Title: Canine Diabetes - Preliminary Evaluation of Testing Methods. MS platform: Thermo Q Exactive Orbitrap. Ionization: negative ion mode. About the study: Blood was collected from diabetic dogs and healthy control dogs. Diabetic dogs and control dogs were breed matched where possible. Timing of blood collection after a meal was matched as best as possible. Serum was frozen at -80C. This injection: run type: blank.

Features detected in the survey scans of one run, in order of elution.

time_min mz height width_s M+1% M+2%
14.86 510.1265 3.7e4 15 - -
14.86 116.9634 1.2e5 2 - -
14.86 117.0607 5.3e4 1 - -
14.86 329.2334 2.7e4 4 - -
14.86 951.5205 2.4e4 3 - -
14.87 84.0280 2.5e4 3 - -
14.87 257.8580 5.4e4 39 - -
14.87 316.7790 4.1e4 19 - -
14.87 104.0252 1.1e5 2 - -
14.87 299.2589 4.9e4 3 - -
14.88 90.0093 1.1e5 1 - -
14.88 79.0296 2.6e4 1 - -
14.88 794.5344 3.0e4 2 - -
14.89 165.0781 3.5e4 2 - -
14.89 161.0831 3.2e4 4 - -
14.89 223.0735 3.2e4 1 - -
14.89 146.0724 2.7e4 2 - -
14.89 159.0310 2.6e4 3 - -
14.89 168.0776 2.6e4 2 - -
14.89 116.7954 4.4e4 2 - -
14.89 150.0307 3.3e4 8 - -
14.89 225.0891 3.2e4 2 - -
14.89 214.0734 2.6e4 3 - -
14.89 126.0310 2.5e4 2 - -
14.89 196.0628 2.5e4 1 - -
14.89 204.9347 2.4e4 2 - -
14.90 108.0202 1.1e5 20 - -
14.90 186.0784 1.1e5 2 - -
14.90 80.0249 5.3e4 5 - -
14.90 189.0781 5.2e4 2 - -
14.90 173.0828 4.9e4 7 - -
14.90 160.0516 4.7e4 1 - -
14.90 188.0576 3.8e4 1 - -
14.90 174.0785 2.5e4 1 - -
14.90 833.6096 5.6e4 72 - -
14.91 901.5073 4.1e4 38 - -
14.91 837.5853 2.7e4 2 - -
14.91 140.8873 3.4e4 2 - -
14.92 131.0442 3.1e4 1 - -
14.92 108.0566 2.6e4 2 - -
14.92 843.5510 3.6e4 2 - -
14.92 838.5919 3.8e4 8 - -
14.93 91.0297 1.1e5 7 - -
14.93 881.6099 6.8e4 97 - -
14.94 898.4914 1.4e5 95 - -
14.94 539.1290 3.4e4 2 - -
14.94 951.5190 2.5e4 2 - -
14.94 893.6114 4.4e4 10 - -
14.95 146.0550 3.7e4 1 - -
14.95 196.0626 2.6e4 2 - -
14.95 152.0465 2.4e4 2 - -
14.95 297.2433 6.4e4 2 - -
14.96 196.9023 2.7e4 1 - -
14.96 238.9130 2.4e4 2 - -
14.96 249.1493 8.4e4 2 - -
14.96 838.5914 4.0e4 4 - -
14.96 147.0311 2.7e4 3 - -
14.97 329.2334 2.9e4 4 - -
14.97 146.0361 2.8e4 2 - -
14.97 152.9160 2.6e4 1 - -
14.97 842.5424 5.9e4 82 - -
14.97 135.0678 4.0e4 2 - -
14.98 117.0599 4.1e4 2 - -
14.98 845.5619 3.6e4 7 - -
14.98 94.9804 2.8e4 2 - -
14.98 116.7958 4.1e4 2 - -
14.98 102.9328 1.4e5 2 - -
14.98 766.5408 2.9e4 2 - -
14.98 793.5353 2.9e4 4 - -
14.98 117.0626 2.7e4 2 - -
14.99 197.8079 4.8e4 15 - -
14.99 199.8050 2.9e4 3 - -
14.99 153.8685 1.5e5 164 - -
14.99 816.5270 4.8e4 23 - -
14.99 138.0672 1.0e5 4 - -
14.99 175.0624 8.1e4 2 - -
14.99 164.0466 7.3e4 3 - -
14.99 82.0294 5.9e4 4 - -
14.99 198.0782 5.8e4 2 - -
14.99 177.0782 5.4e4 2 - -
14.99 112.0517 4.3e4 3 - -
14.99 173.0467 4.2e4 1 - -
14.99 169.0518 4.1e4 2 - -
14.99 146.0551 4.0e4 2 - -
14.99 156.0566 3.9e4 3 - -
14.99 195.8110 3.8e4 10 - -
14.99 165.0782 3.7e4 1 - -
14.99 152.0464 3.3e4 1 - -
14.99 96.0564 3.3e4 1 - -
14.99 135.0565 3.2e4 1 - -
14.99 151.0625 3.2e4 2 - -
14.99 161.0831 3.1e4 1 - -
14.99 119.0611 2.9e4 2 - -
14.99 182.0470 2.9e4 3 - -
14.99 188.0576 2.9e4 1 - -
14.99 216.0890 2.5e4 1 - -
14.99 164.0658 2.5e4 2 - -
14.99 121.0599 2.4e4 2 - -
15.00 90.0093 1.0e5 2 - -
15.00 80.0249 5.3e4 4 - -
